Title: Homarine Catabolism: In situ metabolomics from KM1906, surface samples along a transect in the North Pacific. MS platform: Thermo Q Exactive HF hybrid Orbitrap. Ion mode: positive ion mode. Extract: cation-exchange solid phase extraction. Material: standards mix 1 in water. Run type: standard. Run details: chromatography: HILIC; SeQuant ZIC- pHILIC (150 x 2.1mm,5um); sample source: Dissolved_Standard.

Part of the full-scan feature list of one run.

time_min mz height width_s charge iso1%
11.76 110.072 2.1e6 114 - -
11.85 184.074 1.5e7 22 1 5
11.85 262.051 6.9e5 22 - -
11.85 206.056 3.9e5 21 - -
11.86 269.063 7.4e5 26 1 11
11.86 136.043 1.9e5 21 - -
11.88 60.058 1.3e5 7 - -
11.92 159.077 1.1e7 19 1 7
11.92 198.085 1.8e6 18 1 7
11.92 116.071 3.5e5 22 - -
11.92 115.087 2.7e5 19 - -
11.94 176.103 1.7e7 18 1 6
11.94 134.045 1.3e6 18 1 6
11.94 70.066 4.2e5 18 - -
11.94 291.045 3.3e5 23 - -
11.94 182.111 2.2e5 19 - -
11.94 88.040 1.7e5 19 - -
11.94 200.103 1.3e5 16 - -
11.95 113.071 1.4e6 18 1 6
11.95 367.095 7.0e5 223 - -
11.95 156.991 3.4e5 105 - -
11.95 114.055 3.2e5 23 - -
11.95 177.100 1.8e5 18 - -
11.97 220.019 1.3e5 14 - -
12.00 176.056 6.3e6 14 1 6
12.00 158.045 2.4e6 14 1 7
12.00 221.113 4.0e5 14 1 11
12.00 164.971 2.5e5 104 - -
12.00 140.034 1.3e5 14 - -
12.01 112.040 3.3e5 14 - -
12.03 198.038 5.0e6 13 1 7
12.03 182.064 7.5e5 12 1 6
12.03 76.040 5.9e5 15 - -
12.03 373.086 2.3e5 11 1 17
12.03 165.991 1.5e5 108 - -
12.06 70.066 2.6e5 8 - -
12.08 241.031 7.7e5 22 1 6
12.12 169.002 1.5e5 95 - -
12.14 207.018 5.5e5 96 1 11
12.14 263.013 2.1e5 16 - -
12.15 92.038 5.9e5 178 - -
12.15 181.015 1.3e5 89 - -
12.18 194.998 2.7e5 102 - -
12.18 158.986 1.3e5 87 - -
12.20 273.120 2.1e6 16 1 11
12.20 295.102 1.4e5 16 - -
12.21 401.139 1.8e5 20 1 22
12.23 193.002 6.1e5 106 - -
12.23 178.986 5.1e5 108 - -
12.23 136.062 1.8e5 164 - -
12.23 298.097 1.4e5 22 - -
12.26 209.013 2.3e5 93 - -
12.26 250.094 1.5e5 19 - -
12.27 139.988 5.5e5 104 - -
12.29 399.145 5.1e6 22 1 17
12.29 141.984 2.1e5 97 - -
12.29 186.953 2.0e5 88 - -
12.30 115.964 1.8e5 103 - -
12.36 180.982 2.0e5 98 - -
12.40 124.087 3.2e5 26 1 8
12.40 88.076 2.4e5 4 - -
12.40 214.984 2.3e5 82 - -
12.41 200.968 1.9e5 83 - -
12.43 190.993 1.9e5 17 - -
12.50 88.076 2.8e5 14 - -
12.50 208.935 2.2e5 61 - -
12.60 230.917 1.4e5 50 - -
12.81 178.993 1.5e5 15 - -
12.90 283.019 4.0e5 14 - -
12.90 109.029 3.8e5 14 1 9
12.90 140.011 1.4e5 17 - -
12.91 98.985 6.6e5 20 - -
12.91 243.027 2.0e5 13 - -
12.93 210.998 1.8e5 19 - -
12.96 171.006 3.3e5 19 - -
12.96 122.073 1.6e5 6 - -
13.07 86.097 1.6e5 30 - -
13.16 88.076 2.8e5 79 - -
13.26 122.073 8.9e5 30 - -
13.34 128.954 4.6e5 44 - -
13.34 112.051 3.2e5 172 - -
13.34 124.071 2.7e5 29 1 8
13.35 291.130 3.5e6 15 1 10
13.35 427.096 2.2e5 12 1 14
13.35 313.112 1.5e5 13 - -
13.37 112.980 1.7e5 45 - -
13.40 63.064 1.6e5 33 - -
13.44 62.061 5.7e6 40 - -
13.48 312.041 2.2e5 38 - -
13.57 283.019 4.2e5 15 - -
13.57 225.016 2.1e5 14 - -
13.57 278.064 1.9e5 15 - -
13.57 127.039 1.8e5 16 - -
13.57 261.037 1.7e5 14 - -
13.57 243.027 1.5e5 17 - -
13.60 62.983 1.5e5 116 - -
13.61 233.915 4.9e5 168 - -
13.72 235.913 4.5e5 153 - -
13.72 134.967 2.0e5 22 - -
13.72 156.949 1.4e5 19 - -
13.75 258.127 1.4e5 35 - -
13.78 230.964 1.4e5 15 - -
13.81 208.982 3.1e5 16 - -
13.83 187.000 5.7e5 16 - -
13.83 140.995 2.2e5 17 - -
13.97 124.087 2.9e5 100 - -
14.05 164.921 1.6e5 36 - -
14.06 262.888 1.6e5 21 - -
14.09 142.939 2.9e5 30 - -
14.25 168.990 2.8e5 12 - -
14.28 190.972 2.0e5 12 - -
14.30 112.062 2.5e5 9 - -
14.33 110.072 2.9e5 48 - -
14.42 295.060 1.3e5 12 - -
14.54 218.988 1.9e5 13 - -
14.54 197.006 1.3e5 13 - -
14.57 88.076 2.8e5 41 - -
14.62 75.056 3.3e5 198 - -
14.66 179.049 3.6e5 18 1 6
14.88 60.065 3.5e5 207 - -
14.89 75.056 3.4e5 48 - -
14.95 104.107 4.2e7 29 1 0
14.95 105.111 2.3e6 29 - -
14.95 110.072 2.0e5 66 - -
14.98 112.051 3.6e5 93 - -
14.98 105.105 1.6e5 26 - -
15.01 88.076 3.2e5 23 - -
15.03 60.045 6.3e5 273 - -
15.06 92.038 4.4e5 21 - -
15.06 88.076 3.0e5 21 - -
15.09 215.016 2.8e5 16 - -
15.26 112.051 3.4e5 8 - -
15.32 244.112 1.1e6 40 - -
15.36 141.984 1.4e5 49 - -
15.43 92.038 4.0e5 173 1 7
15.43 112.062 2.3e5 15 - -
15.45 88.076 2.7e5 5 - -
15.45 128.954 2.2e5 72 - -
15.52 124.087 2.7e5 32 - -
15.63 88.076 2.9e5 35 - -
15.66 128.954 2.4e5 23 - -
15.66 95.050 1.8e5 188 - -
16.05 128.071 1.7e5 44 - -
16.11 121.967 2.1e5 229 - -
16.12 133.097 2.3e6 37 1 6
16.12 163.108 6.4e5 41 - -
16.15 115.087 3.0e5 40 - -
16.17 116.071 1.1e6 40 1 7
16.22 70.066 3.0e5 42 - -
16.22 112.062 2.3e5 11 - -
16.23 95.050 1.9e5 25 - -
16.25 124.087 2.5e5 35 1 10
16.32 121.967 2.0e5 16 - -
16.40 128.954 2.3e5 34 - -
16.46 128.954 2.5e5 7 - -
16.51 112.051 3.5e5 124 - -
16.51 88.076 3.0e5 40 - -
16.55 121.967 2.3e5 22 - -
16.58 128.954 2.5e5 9 - -
16.78 128.954 2.5e5 12 - -
16.88 88.076 2.7e5 17 - -
16.98 112.062 2.5e5 17 - -
17.08 121.966 2.5e5 29 - -
17.09 88.076 2.9e5 7 - -
17.17 156.991 2.8e5 282 - -
17.18 207.018 3.6e5 280 - -
17.18 214.984 2.0e5 292 - -
17.20 75.056 3.6e5 103 - -
17.24 180.982 1.8e5 201 - -
17.24 169.002 1.3e5 271 - -
17.28 193.002 4.6e5 288 - -
17.28 88.076 2.8e5 9 - -
17.34 141.984 1.7e5 247 - -
17.35 139.988 4.5e5 275 - -
17.35 200.968 1.6e5 295 - -
17.40 178.986 4.4e5 289 - -
17.40 164.971 2.2e5 292 - -
17.44 112.051 2.9e5 9 - -
17.44 115.964 1.9e5 282 - -
17.47 194.998 1.8e5 196 - -
17.47 209.013 1.5e5 195 - -
17.54 284.870 3.3e5 17 - -
17.55 257.933 4.1e6 14 - -
17.55 262.888 9.1e5 14 - -
17.55 121.966 2.4e5 20 - -
17.55 514.859 1.5e5 10 - -
17.55 279.915 1.3e5 15 - -
17.57 274.960 3.1e5 13 - -
17.86 112.062 2.2e5 9 - -
17.86 119.069 1.7e5 547 - -
17.86 102.092 1.7e5 210 - -
17.92 75.056 4.0e5 82 - -
17.95 124.087 2.5e5 109 - -
17.97 88.076 2.9e5 51 - -
18.09 95.050 2.5e5 120 - -
18.13 337.899 1.6e5 13 - -
18.15 84.081 3.3e5 36 - -
18.18 147.113 1.3e6 36 1 7
18.21 130.087 6.7e5 37 - -
18.38 124.087 2.2e5 21 - -
